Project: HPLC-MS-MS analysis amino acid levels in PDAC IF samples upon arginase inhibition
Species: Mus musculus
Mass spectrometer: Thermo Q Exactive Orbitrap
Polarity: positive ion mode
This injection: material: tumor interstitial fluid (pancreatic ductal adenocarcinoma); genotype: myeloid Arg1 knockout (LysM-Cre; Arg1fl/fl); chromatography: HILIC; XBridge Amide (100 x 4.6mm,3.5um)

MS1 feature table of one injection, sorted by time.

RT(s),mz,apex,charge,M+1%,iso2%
715,260.0577,4.1e4,-,-,-
715,140.8862,3.0e4,-,-,-
715,136.0757,2.7e4,-,-,-
716,123.1034,3.7e4,-,-,-
718,175.1092,1.4e5,-,-,-
718,185.1166,1.2e5,-,-,-
718,133.1332,8.1e4,-,-,-
718,216.2262,3.2e4,-,-,-
719,175.1262,1.8e5,-,-,-
719,122.1094,1.0e5,-,-,-
719,358.1832,6.0e4,-,-,-
719,309.1650,5.0e4,-,-,-
719,301.1686,4.8e4,-,-,-
719,248.1862,4.1e4,-,-,-
719,324.2269,4.1e4,-,-,-
719,60.0574,3.0e4,-,-,-
719,276.0402,2.8e4,-,-,-
721,121.0873,3.0e5,-,-,-
721,140.0898,1.3e5,-,-,-
721,140.0503,1.1e5,-,-,-
721,140.1661,9.4e4,-,-,-
721,419.3145,8.6e4,-,-,-
721,122.0377,4.7e4,-,-,-
721,147.0921,4.1e4,-,-,-
721,185.0978,3.9e4,-,-,-
721,131.0835,3.4e4,-,-,-
721,160.0968,2.8e4,-,-,-
722,177.1226,1.1e5,-,-,-
722,91.0834,8.3e4,-,-,-
722,146.9805,7.1e4,-,-,-
722,167.1032,6.2e4,-,-,-
722,294.2270,5.7e4,-,-,-
722,140.0836,5.3e4,-,-,-
722,112.0756,3.2e4,-,-,-
722,122.1219,3.1e4,-,-,-
724,260.1965,7.9e5,1,15,-
724,76.0393,2.3e5,-,-,-
724,155.1330,6.6e4,-,-,-
724,219.0814,5.7e4,-,-,-
724,368.1916,5.1e4,-,-,-
